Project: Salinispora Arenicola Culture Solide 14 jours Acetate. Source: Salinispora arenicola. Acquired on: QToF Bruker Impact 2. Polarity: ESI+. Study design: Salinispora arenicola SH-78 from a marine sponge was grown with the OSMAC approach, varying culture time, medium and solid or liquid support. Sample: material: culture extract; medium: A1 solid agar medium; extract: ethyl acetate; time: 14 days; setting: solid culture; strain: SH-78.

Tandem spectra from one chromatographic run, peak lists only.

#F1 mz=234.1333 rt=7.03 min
91.0542 [100], 95.0147 [4], 103.0524 [4], 115.0550 [9], 116.0630 [4], 117.0566 [4], 117.0702 [6], 120.0809 [11], 142.0664 [8], 143.0736 [11]
144.0801 [4], 154.0647 [3], 156.0822 [17], 157.0887 [86], 158.0913 [11], 164.1083 [6], 175.0629 [21], 178.0783 [8], 188.1117 [5], 218.0978 [5]
219.1057 [6], 232.1115 [30]

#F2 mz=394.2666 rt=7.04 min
95.0479 [14], 95.0855 [37], 99.0446 [14], 107.0858 [10], 109.0647 [100], 121.0641 [13], 121.1001 [12], 123.0809 [24], 138.0910 [58], 139.0756 [13]
145.0995 [11], 151.0761 [13], 151.1118 [11], 161.0956 [17], 163.1118 [39], 168.1016 [14], 178.0880 [10], 179.1067 [39], 191.1069 [13], 192.1016 [10]
203.1424 [14], 231.1406 [17]

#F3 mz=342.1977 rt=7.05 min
55.0541 [4], 69.0703 [3], 79.0547 [3], 96.0809 [93], 97.0841 [6], 105.0705 [3], 114.0916 [59], 115.0947 [4], 194.1176 [18], 195.1022 [3]
212.1282 [59], 213.1328 [8], 226.1074 [3], 230.1376 [5], 254.1385 [26], 272.1486 [11], 282.1708 [95], 283.1725 [16], 300.1808 [27], 301.1868 [4]
324.1811 [100], 325.1834 [21]

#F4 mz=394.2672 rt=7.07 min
93.0711 [14], 95.0856 [37], 97.0655 [12], 99.0440 [16], 107.0858 [24], 109.0649 [100], 110.0594 [11], 123.0808 [28], 133.1021 [12], 137.0952 [12]
138.0912 [36], 139.0743 [17], 149.0966 [13], 151.0757 [18], 161.0969 [18], 163.1114 [36], 168.1025 [16], 175.1118 [13], 179.1071 [45], 180.1368 [12]
203.1409 [24], 231.1374 [16]

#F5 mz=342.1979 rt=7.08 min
69.0695 [4], 96.0805 [84], 97.0848 [4], 114.0916 [100], 115.0960 [6], 156.1020 [4], 194.1170 [17], 195.1050 [4], 212.1285 [67], 213.1314 [7]
226.1075 [4], 230.1385 [8], 254.1384 [31], 255.1394 [3], 272.1496 [28], 273.1502 [4], 282.1701 [75], 283.1725 [10], 300.1796 [41], 301.1813 [7]
324.1811 [79], 325.1845 [13]

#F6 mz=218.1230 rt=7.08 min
56.0494 [12], 77.0386 [9], 91.0537 [26], 95.0491 [9], 103.0542 [16], 105.0334 [100], 112.0767 [12], 115.0537 [14], 122.0583 [15], 128.0605 [15]
129.0697 [28], 130.0720 [10], 131.0480 [15], 140.0707 [98], 144.0804 [11], 155.0862 [16], 157.0667 [11], 172.1122 [29], 173.0952 [9], 200.1053 [57]
201.0916 [15], 201.1100 [10]

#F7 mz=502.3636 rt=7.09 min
45.0340 [15], 59.0487 [30], 73.0283 [11], 87.0435 [19], 89.0597 [100], 101.0598 [21], 103.0750 [85], 114.0905 [11], 117.0919 [15], 133.0852 [44]
147.1013 [93], 161.1171 [25], 191.1285 [29], 205.1422 [31], 219.1607 [13], 249.1718 [20], 263.1842 [15], 485.3362 [36], 486.3404 [13], 500.3042 [10]
500.3270 [10], 502.3596 [27]

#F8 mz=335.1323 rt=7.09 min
55.0539 [12], 79.0541 [16], 81.0696 [16], 83.0849 [17], 91.0545 [36], 93.0709 [17], 95.0520 [8], 95.0860 [7], 98.9837 [13], 105.0343 [8]
105.0697 [22], 107.0856 [8], 109.0651 [46], 137.0596 [100], 151.0752 [30], 235.0369 [88], 236.0426 [12], 245.1152 [8], 249.0532 [30], 253.0598 [8]
257.1153 [9], 333.1707 [31]

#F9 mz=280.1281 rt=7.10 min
121.0509 [3], 135.0683 [4], 148.0617 [24], 149.0675 [3], 164.0136 [3], 164.0563 [2], 165.0238 [5], 166.0713 [6], 179.0391 [4], 181.0427 [4]
194.0515 [5], 196.0649 [100], 197.0374 [2], 197.0669 [9], 198.0610 [2], 208.0639 [3], 209.0358 [2], 212.0631 [5], 224.0583 [3], 245.0853 [2]
262.1124 [13], 263.1203 [2]

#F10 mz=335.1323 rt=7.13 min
57.0338 [4], 69.0701 [18], 79.0542 [31], 81.0695 [5], 87.0806 [11], 91.0544 [22], 95.0850 [15], 98.9842 [9], 103.0532 [4], 105.0699 [57]
106.0726 [4], 107.0853 [13], 109.0649 [24], 123.0810 [14], 133.0647 [16], 137.0616 [4], 151.0751 [100], 152.0784 [9], 235.0368 [6], 249.0518 [96]
250.0552 [9], 267.0608 [8]

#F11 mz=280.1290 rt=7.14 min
121.0508 [5], 122.0566 [2], 123.0681 [3], 135.0669 [2], 148.0618 [26], 149.0658 [2], 164.0140 [3], 165.0235 [3], 166.0725 [4], 179.0383 [5]
181.0420 [5], 194.0485 [3], 196.0649 [100], 197.0401 [2], 197.0672 [8], 198.0617 [3], 208.0666 [3], 212.0615 [3], 219.0741 [2], 245.0863 [2]
262.1136 [11], 263.1138 [2]

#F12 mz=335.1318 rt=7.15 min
57.0332 [4], 69.0701 [11], 79.0541 [29], 81.0699 [5], 87.0803 [8], 91.0543 [22], 93.0699 [4], 95.0492 [5], 95.0851 [17], 98.9843 [10]
105.0700 [57], 106.0740 [5], 107.0478 [4], 107.0853 [10], 109.0648 [23], 123.0802 [14], 133.0646 [18], 151.0752 [97], 152.0779 [9], 249.0521 [100]
250.0555 [10], 267.0641 [7]

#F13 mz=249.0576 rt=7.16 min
77.0375 [11], 79.0543 [46], 91.0540 [38], 95.0498 [13], 95.0859 [54], 98.9851 [14], 103.0537 [18], 105.0332 [18], 105.0708 [100], 106.0747 [14]
109.0650 [22], 109.0770 [12], 115.0528 [10], 117.0535 [11], 117.0593 [10], 133.0695 [13], 151.0764 [46], 158.1044 [10], 192.0641 [13], 199.0422 [10]
215.0842 [12], 230.1125 [10]

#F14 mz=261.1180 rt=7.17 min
69.0339 [5], 77.0387 [4], 79.0556 [11], 81.0693 [5], 83.0127 [4], 91.0540 [4], 95.0841 [5], 96.0817 [5], 105.0688 [3], 107.0495 [13]
120.0802 [12], 121.0644 [6], 125.0229 [100], 126.0267 [7], 134.0587 [4], 144.0799 [4], 155.0706 [22], 186.0957 [4], 187.0856 [5], 203.1241 [4]
230.1205 [7], 259.1419 [5]

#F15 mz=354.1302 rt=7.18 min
89.0588 [10], 96.0814 [20], 108.0813 [12], 110.0623 [9], 114.0917 [15], 140.1073 [13], 150.0909 [20], 168.1016 [56], 212.1279 [11], 268.1041 [19]
282.1160 [51], 282.1709 [13], 283.1191 [17], 311.1165 [100], 312.1213 [22], 318.1700 [13], 326.1955 [15], 336.1793 [30], 336.1987 [13], 337.1842 [10]
352.1373 [19], 352.1533 [11]

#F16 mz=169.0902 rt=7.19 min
67.0541 [15], 70.0644 [16], 77.0386 [20], 79.0534 [39], 81.0694 [57], 91.0545 [100], 93.0707 [16], 95.0494 [44], 95.0849 [17], 97.0057 [29]
99.0815 [23], 109.0649 [35], 110.0712 [38], 119.0489 [48], 123.0792 [52], 125.0583 [13], 126.0549 [14], 136.0463 [16], 141.0904 [17], 148.0175 [13]
153.0545 [29], 154.0605 [43]

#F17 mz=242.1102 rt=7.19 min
57.0350 [2], 58.0282 [6], 73.0530 [13], 87.0668 [3], 88.0753 [100], 89.0789 [6], 91.0532 [2], 108.0432 [2], 123.0798 [3], 130.0858 [20]
145.0482 [2], 148.0465 [2], 158.0768 [2], 163.0892 [2], 170.0959 [5], 171.0966 [2], 185.0702 [2], 223.1300 [2], 223.1377 [2], 240.0746 [2]
240.1769 [5]

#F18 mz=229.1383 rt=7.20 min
80.0487 [5], 81.0701 [5], 85.0616 [5], 86.0593 [6], 88.0762 [5], 91.0538 [9], 95.0499 [5], 105.0322 [18], 105.0396 [5], 107.0490 [64]
114.0903 [5], 121.0756 [28], 122.0834 [100], 123.0797 [8], 123.0910 [46], 129.0547 [6], 135.0920 [7], 146.9601 [5], 155.0598 [8], 169.0854 [11]
181.9497 [6], 227.1423 [5]

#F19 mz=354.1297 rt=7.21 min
87.0451 [4], 96.0809 [4], 108.0815 [7], 114.0902 [6], 133.0847 [3], 140.1071 [7], 150.0922 [8], 168.1018 [23], 195.1036 [3], 268.1006 [14]
269.1032 [4], 281.1126 [6], 282.1152 [30], 282.1671 [4], 283.1154 [13], 311.1183 [100], 312.1198 [23], 313.1304 [5], 325.0992 [5], 325.1087 [4]
336.1772 [15], 352.1385 [4]

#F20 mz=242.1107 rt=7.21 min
55.0559 [2], 58.0292 [3], 73.0522 [19], 87.0676 [2], 88.0758 [100], 89.0794 [5], 93.0746 [2], 96.0463 [2], 108.0456 [4], 126.0536 [3]
130.0864 [13], 136.1223 [2], 170.0950 [4], 202.1437 [2], 225.1038 [2], 226.0807 [2], 240.0777 [3], 240.1749 [3], 240.1866 [2], 242.1120 [2]

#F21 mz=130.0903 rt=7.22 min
55.0188 [20], 55.9341 [65], 56.0499 [24], 56.9343 [17], 59.9305 [21], 69.0705 [20], 70.0665 [29], 72.0425 [21], 82.0674 [21], 84.0787 [20]
86.0965 [45], 88.0756 [93], 91.0556 [17], 97.0068 [100], 106.0122 [31], 111.9883 [19], 115.0508 [19], 115.0606 [17], 115.9532 [25], 116.9760 [31]
118.9431 [19], 125.0021 [23]

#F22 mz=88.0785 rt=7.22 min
53.9402 [28], 55.9335 [100], 57.9359 [16], 57.9377 [17], 58.0277 [20], 71.9282 [9], 72.9385 [27], 73.0531 [24], 81.9376 [18], 86.0959 [22]

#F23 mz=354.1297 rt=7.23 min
56.0483 [5], 96.0807 [11], 105.0707 [6], 108.0798 [7], 109.0638 [5], 114.0911 [10], 140.1077 [7], 150.0911 [10], 168.1028 [21], 227.0884 [4]
268.0991 [18], 281.1098 [6], 281.1211 [4], 282.1142 [32], 282.1694 [5], 283.1180 [11], 284.1317 [6], 311.1178 [100], 312.1212 [23], 313.1247 [9]
336.1793 [9], 352.1309 [5]

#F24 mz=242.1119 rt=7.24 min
56.0502 [2], 58.0274 [3], 73.0519 [16], 88.0752 [100], 89.0790 [4], 91.0546 [3], 93.0702 [3], 105.0689 [3], 107.0480 [2], 108.0460 [3]
109.0687 [2], 120.0797 [2], 123.0799 [3], 126.0526 [4], 130.0861 [17], 159.9684 [2], 170.0975 [2], 171.1039 [2], 198.0956 [2], 213.1031 [2]
240.0864 [4], 240.1738 [2]

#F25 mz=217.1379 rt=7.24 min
81.0704 [1], 91.0539 [3], 95.0123 [1], 103.0538 [3], 105.0337 [3], 115.0551 [6], 116.0603 [1], 117.0571 [3], 117.0700 [11], 118.0640 [1]
118.0693 [2], 127.0537 [1], 131.0497 [1], 132.0816 [1], 143.0735 [12], 144.0807 [100], 145.0656 [2], 145.0836 [11], 148.0391 [2], 155.0606 [2]
194.9812 [1], 200.1096 [3]

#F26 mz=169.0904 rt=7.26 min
53.0384 [23], 55.0541 [8], 65.0383 [22], 67.0540 [21], 68.9970 [20], 71.0490 [42], 79.0543 [30], 81.0698 [57], 82.0408 [11], 91.0543 [100]
95.0491 [18], 97.0286 [41], 99.0445 [9], 99.0808 [20], 108.0575 [14], 109.0647 [15], 119.0489 [25], 123.0804 [26], 127.0386 [8], 140.0469 [79]
141.0911 [30], 151.0745 [29]

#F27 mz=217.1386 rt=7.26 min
81.0699 [1], 91.0546 [4], 103.0545 [3], 105.0333 [2], 105.0714 [1], 115.0554 [7], 117.0576 [2], 117.0698 [9], 118.0651 [2], 127.0543 [1]
128.0614 [1], 143.0730 [12], 144.0810 [100], 145.0666 [2], 145.0842 [13], 148.0384 [2], 155.0606 [3], 155.0833 [1], 200.1035 [2], 200.1157 [1]

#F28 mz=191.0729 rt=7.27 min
79.0518 [22], 82.0292 [31], 91.0540 [32], 105.0364 [26], 107.0512 [32], 109.0556 [47], 109.1051 [50], 116.9653 [53], 119.0884 [23], 121.0530 [37]
121.0641 [29], 122.0568 [23], 131.9779 [22], 132.0478 [22], 133.0632 [57], 149.0489 [29], 150.0903 [100], 164.0678 [23], 175.0818 [22], 177.0471 [24]
185.9619 [23], 189.1004 [21]

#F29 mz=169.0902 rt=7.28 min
53.0383 [38], 55.0539 [11], 65.0384 [40], 67.0540 [23], 68.9971 [20], 69.0335 [15], 71.0489 [67], 79.0538 [36], 81.0699 [85], 82.0415 [17]
91.0542 [100], 95.0493 [19], 97.0281 [48], 99.0809 [25], 108.0570 [19], 109.0654 [21], 112.0529 [12], 119.0484 [28], 123.0814 [27], 140.0468 [92]
141.0913 [42], 151.0752 [31]

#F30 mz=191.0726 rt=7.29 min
53.0379 [29], 91.0535 [100], 103.0552 [53], 105.0426 [35], 105.0694 [38], 113.9610 [26], 116.9690 [30], 118.0661 [34], 121.0524 [35], 121.0648 [74]
126.0941 [37], 131.0872 [25], 135.0665 [28], 139.0317 [36], 139.9829 [32], 144.9668 [30], 148.9613 [26], 149.0481 [67], 150.0918 [92], 170.0058 [53]
172.0741 [33], 177.0447 [39]

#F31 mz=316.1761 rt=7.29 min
96.0813 [6], 105.0712 [4], 114.0914 [9], 150.1124 [17], 169.0861 [6], 242.0957 [8], 242.1025 [7], 243.1052 [20], 244.1131 [100], 245.1151 [23]
246.1273 [30], 247.1342 [7], 256.1115 [7], 258.1268 [55], 259.1293 [9], 269.1223 [13], 270.1283 [15], 271.1282 [5], 272.1413 [6], 283.1353 [5]
298.1604 [10], 314.1952 [6]

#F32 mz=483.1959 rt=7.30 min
73.0523 [2], 88.0757 [52], 89.0787 [2], 130.0861 [53], 131.0899 [3], 311.1178 [35], 312.1219 [8], 325.0989 [1], 354.1229 [100], 355.1266 [23]
356.1292 [2], 483.2030 [5]

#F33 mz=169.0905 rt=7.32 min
53.0387 [20], 55.0541 [10], 65.0382 [17], 67.0542 [12], 71.0492 [44], 79.0545 [32], 81.0330 [11], 81.0698 [51], 82.0414 [15], 91.0543 [100]
93.0701 [11], 95.0488 [27], 97.0284 [44], 99.0804 [24], 108.0567 [18], 109.0635 [23], 112.0519 [18], 119.0503 [21], 123.0810 [22], 140.0467 [94]
141.0910 [26], 151.0754 [26]

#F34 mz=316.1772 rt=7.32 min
96.0802 [8], 105.0340 [5], 114.0911 [24], 150.1130 [31], 232.1221 [5], 242.1004 [6], 243.1051 [18], 244.1122 [100], 245.1187 [22], 246.1269 [36]
246.1509 [5], 247.1286 [7], 256.1091 [5], 258.1304 [41], 259.1307 [12], 269.1216 [8], 270.1272 [12], 272.1476 [11], 282.1281 [6], 283.1347 [8]
298.1619 [11], 314.1921 [13]

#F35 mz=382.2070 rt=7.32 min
85.0635 [6], 87.0439 [6], 87.0807 [5], 95.0842 [5], 96.0798 [7], 101.0581 [6], 105.0334 [10], 109.0637 [5], 169.0763 [9], 182.0834 [6]
192.1022 [4], 222.0939 [8], 223.0996 [6], 224.1055 [8], 236.1069 [4], 268.1386 [5], 279.1204 [9], 294.1489 [68], 295.1526 [21], 312.1555 [5]
380.1786 [11], 382.2023 [100]

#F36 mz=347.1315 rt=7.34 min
77.0386 [6], 79.0539 [25], 81.0699 [100], 82.0743 [7], 91.0542 [16], 95.0855 [19], 98.9850 [7], 99.0810 [14], 105.0704 [43], 109.0636 [16]
114.0906 [8], 123.0811 [7], 133.0650 [9], 145.0296 [8], 151.0750 [52], 152.0764 [10], 154.0894 [6], 177.0551 [8], 178.0568 [9], 249.0510 [75]
250.0582 [10], 268.0705 [6]

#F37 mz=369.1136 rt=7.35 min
95.0858 [32], 96.0807 [47], 99.0444 [24], 114.0901 [63], 114.0975 [38], 121.1020 [23], 140.1076 [25], 157.1002 [32], 163.1167 [30], 165.1297 [26]
172.0807 [23], 183.1019 [27], 212.1268 [44], 237.1391 [27], 255.1349 [36], 269.1478 [30], 271.0358 [30], 282.1277 [28], 282.1706 [26], 324.1799 [26]
354.1646 [25], 369.1114 [100]

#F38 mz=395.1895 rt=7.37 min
69.0696 [5], 95.0859 [6], 97.1014 [4], 98.9841 [100], 109.0650 [11], 111.1170 [12], 114.0925 [7], 116.9941 [9], 123.0799 [5], 129.1274 [7]
138.0906 [6], 151.0746 [5], 161.0951 [5], 161.1047 [4], 169.0863 [17], 183.1020 [4], 213.0870 [11], 227.1052 [30], 228.1095 [5], 267.1205 [4]
300.1829 [4], 393.2210 [4]

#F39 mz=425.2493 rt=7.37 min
87.0434 [11], 89.0596 [6], 95.0866 [7], 101.0591 [10], 103.0741 [6], 105.0701 [7], 107.0850 [11], 133.0855 [9], 151.0740 [7], 173.0625 [7]
212.1312 [7], 254.1851 [8], 278.1370 [6], 279.1486 [8], 279.1589 [8], 297.2000 [6], 309.1610 [100], 310.1613 [17], 311.1773 [7], 327.1693 [27]
328.1746 [6], 422.2841 [6]

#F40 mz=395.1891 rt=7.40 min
59.0493 [11], 69.0697 [12], 89.0593 [17], 95.0846 [17], 97.1018 [9], 98.9839 [100], 109.0654 [46], 114.0896 [19], 133.0942 [9], 138.0905 [12]
151.0791 [9], 163.1117 [19], 169.0847 [17], 179.1058 [14], 191.0806 [17], 213.0908 [19], 227.1028 [32], 325.1365 [12], 376.1534 [9], 393.1872 [12]
393.2142 [16], 393.2316 [20]

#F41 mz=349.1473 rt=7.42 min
55.0541 [29], 57.0336 [3], 77.0382 [3], 79.0542 [23], 81.0698 [4], 83.0852 [17], 91.0539 [15], 95.0489 [4], 95.0852 [14], 98.9837 [8]
101.0958 [4], 105.0697 [42], 106.0732 [4], 107.0852 [10], 109.0649 [17], 123.0802 [11], 133.0646 [12], 151.0750 [76], 152.0781 [7], 249.0523 [100]
250.0562 [10], 267.0598 [5]

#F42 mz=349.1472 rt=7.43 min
55.0542 [35], 57.0335 [4], 67.0543 [3], 79.0541 [26], 81.0696 [5], 83.0856 [22], 91.0542 [14], 95.0487 [3], 95.0855 [11], 98.9839 [5]
101.0956 [4], 105.0699 [40], 106.0730 [4], 107.0856 [7], 109.0650 [13], 123.0802 [10], 133.0645 [12], 151.0752 [66], 152.0784 [6], 249.0520 [100]
250.0554 [8], 267.0609 [5]

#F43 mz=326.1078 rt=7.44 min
174.0543 [1], 187.0750 [4], 211.0753 [2], 216.0653 [4], 230.0443 [100], 231.0471 [12], 240.0638 [2], 255.0884 [2], 256.0970 [6], 257.0982 [1]
265.0734 [1], 280.0964 [11], 281.0993 [2], 298.1064 [7], 299.1093 [1], 308.0901 [4]

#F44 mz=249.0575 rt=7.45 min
67.0531 [9], 77.0388 [8], 79.0536 [55], 81.0700 [9], 91.0537 [49], 93.0688 [9], 95.0484 [10], 95.0861 [18], 98.9833 [20], 103.0536 [14]
105.0322 [9], 105.0700 [100], 106.0760 [6], 107.0845 [9], 109.0652 [30], 120.0790 [6], 123.0804 [18], 127.1105 [9], 133.0649 [15], 151.0750 [48]
152.0798 [8], 169.0858 [8]

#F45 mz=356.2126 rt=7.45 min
84.0437 [8], 96.0804 [62], 97.0827 [4], 114.0914 [42], 115.0938 [5], 194.1171 [16], 200.0910 [25], 212.1281 [84], 213.1327 [11], 254.1374 [28]
260.1112 [5], 272.1489 [9], 282.1743 [8], 284.1111 [5], 296.1848 [70], 297.1867 [11], 298.1627 [5], 300.1852 [6], 314.1967 [19], 338.1956 [100]
339.1992 [14], 356.2112 [7]

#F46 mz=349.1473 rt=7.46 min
55.0541 [36], 57.0333 [4], 79.0540 [29], 81.0698 [4], 83.0855 [25], 91.0541 [14], 93.0697 [4], 95.0852 [11], 98.9841 [5], 101.0960 [4]
105.0699 [38], 107.0856 [8], 109.0649 [15], 123.0805 [8], 133.0647 [11], 151.0752 [62], 152.0782 [7], 165.0910 [4], 249.0518 [100], 250.0556 [9]
263.0678 [4], 267.0621 [5]

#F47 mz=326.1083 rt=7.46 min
146.0599 [1], 174.0539 [1], 187.0758 [3], 211.0755 [2], 216.0654 [4], 230.0449 [100], 231.0476 [13], 240.0664 [2], 252.1027 [1], 255.0898 [3]
256.0966 [7], 265.0735 [1], 280.0969 [12], 281.0993 [2], 298.1082 [7], 299.1080 [1], 308.0929 [3]

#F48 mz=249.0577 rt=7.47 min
53.0380 [13], 65.0386 [7], 67.0538 [6], 77.0393 [6], 79.0541 [56], 81.0706 [10], 91.0535 [44], 95.0489 [11], 95.0858 [38], 98.0081 [7]
98.9849 [13], 103.0531 [10], 105.0700 [100], 107.0479 [6], 107.0860 [14], 109.0657 [12], 120.0800 [7], 121.0663 [6], 123.0820 [19], 133.0640 [26]
151.0753 [47], 156.0798 [7]

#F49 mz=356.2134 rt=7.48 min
96.0814 [90], 97.0843 [7], 114.0913 [76], 156.1021 [8], 194.1175 [21], 200.0912 [13], 212.1288 [100], 213.1335 [15], 230.1371 [8], 240.1238 [13]
254.1384 [39], 255.1370 [9], 258.1296 [10], 272.1500 [23], 282.1727 [8], 284.1125 [8], 296.1856 [75], 297.1852 [9], 314.1983 [23], 338.1957 [84]
339.1968 [18], 339.2109 [12]

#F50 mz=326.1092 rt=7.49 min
187.0759 [3], 211.0747 [2], 216.0653 [4], 230.0445 [100], 231.0480 [12], 232.0515 [1], 240.0635 [2], 252.1002 [1], 255.0890 [3], 256.0972 [6]
265.0742 [1], 280.0961 [11], 281.0991 [2], 298.1075 [7], 299.1107 [2], 308.0917 [3]

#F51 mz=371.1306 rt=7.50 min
96.0813 [39], 99.0459 [10], 101.0607 [10], 105.0322 [19], 105.0690 [14], 114.0909 [100], 121.0651 [14], 121.1007 [9], 129.0561 [10], 133.0629 [12]
158.0614 [23], 159.0664 [26], 212.1300 [31], 230.1539 [75], 231.1658 [18], 240.1223 [28], 244.1788 [14], 271.0358 [18], 282.1729 [10], 284.1138 [28]
352.2534 [10], 353.1440 [21]

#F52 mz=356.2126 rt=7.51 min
57.0696 [6], 96.0807 [95], 97.0846 [6], 114.0918 [60], 115.0950 [5], 194.1174 [25], 195.1029 [6], 212.1285 [100], 213.1316 [15], 230.1407 [14]
240.1241 [23], 254.1393 [39], 255.1413 [7], 258.1338 [7], 272.1491 [34], 296.1856 [94], 297.1891 [14], 314.1957 [28], 315.2040 [5], 338.1961 [94]
339.1998 [20], 356.2077 [10]

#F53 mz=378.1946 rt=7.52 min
89.0599 [22], 96.0816 [17], 105.0695 [100], 114.0909 [61], 120.0828 [17], 133.1024 [14], 137.0479 [16], 151.0763 [17], 186.1551 [14], 192.1435 [15]
194.1466 [14], 209.1652 [17], 222.1447 [19], 247.1200 [15], 257.1067 [18], 273.0640 [14], 306.1512 [31], 330.2091 [18], 348.1951 [16], 376.1193 [36]
376.1436 [23], 376.1790 [15]

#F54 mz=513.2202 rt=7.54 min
99.0438 [18], 102.0917 [17], 113.0601 [30], 144.1021 [27], 310.0983 [51], 311.1037 [31], 339.1011 [27], 340.1049 [28], 349.1313 [47], 350.1299 [44]
354.1233 [60], 367.1432 [28], 392.1392 [83], 393.1418 [20], 410.1496 [100], 411.1544 [27], 420.1334 [95], 421.1368 [25], 434.1512 [30], 452.1591 [33]
496.2089 [20], 513.2135 [29]

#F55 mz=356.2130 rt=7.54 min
57.0701 [6], 96.0809 [97], 97.0834 [6], 105.0698 [4], 107.0862 [6], 114.0916 [51], 115.0975 [6], 194.1189 [22], 195.1009 [4], 212.1283 [91]
213.1309 [11], 230.1381 [7], 240.1219 [9], 254.1389 [36], 255.1412 [7], 272.1503 [17], 296.1861 [95], 297.1914 [21], 314.1959 [23], 315.2094 [5]
338.1961 [100], 339.2004 [20]

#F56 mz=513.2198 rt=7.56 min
99.0441 [18], 113.0599 [28], 144.1019 [25], 310.0973 [49], 311.1064 [27], 339.1006 [25], 340.1077 [23], 349.1324 [43], 350.1295 [39], 354.1228 [55]
355.1252 [15], 367.1439 [27], 392.1383 [87], 393.1411 [23], 410.1498 [100], 411.1531 [29], 420.1339 [89], 421.1381 [22], 434.1483 [27], 452.1616 [36]
496.2118 [20], 513.2141 [33]

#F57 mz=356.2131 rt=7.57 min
57.0697 [6], 91.0544 [5], 96.0808 [85], 105.0703 [5], 114.0916 [84], 115.0943 [6], 156.1008 [7], 194.1177 [18], 212.1283 [100], 213.1315 [8]
230.1386 [9], 240.1245 [15], 254.1383 [40], 255.1430 [4], 272.1492 [33], 273.1514 [5], 296.1851 [68], 297.1881 [17], 314.1950 [30], 315.2074 [8]
338.1974 [90], 339.2018 [13]

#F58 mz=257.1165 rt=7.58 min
61.0281 [37], 69.0700 [38], 91.0551 [43], 93.0713 [54], 96.0804 [56], 99.0787 [31], 105.0329 [100], 105.0708 [54], 113.0590 [49], 114.0919 [36]
117.0733 [39], 123.0840 [31], 136.0853 [32], 136.0876 [30], 149.0987 [33], 152.0286 [35], 163.1095 [34], 181.0946 [29], 185.0686 [29], 229.0842 [35]
237.1663 [31], 240.1868 [45]

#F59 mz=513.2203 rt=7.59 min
99.0442 [23], 113.0599 [29], 144.1014 [26], 310.0977 [58], 311.1034 [29], 311.1136 [28], 339.0982 [23], 340.1060 [27], 349.1320 [45], 350.1288 [39]
354.1225 [59], 367.1453 [26], 392.1382 [81], 393.1416 [27], 410.1483 [100], 411.1532 [33], 420.1339 [90], 421.1362 [29], 434.1486 [31], 452.1599 [46]
496.2115 [24], 513.2139 [30]

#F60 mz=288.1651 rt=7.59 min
91.0533 [19], 105.0331 [41], 105.0704 [47], 108.0804 [34], 109.1004 [10], 114.0904 [12], 115.0536 [10], 128.0631 [21], 129.0709 [24], 143.0851 [16]
155.0859 [14], 167.0859 [11], 171.0802 [100], 172.0843 [12], 185.0972 [25], 192.0953 [13], 207.1161 [21], 225.1273 [99], 226.1322 [19], 242.1521 [19]
243.1389 [12], 260.1671 [54]
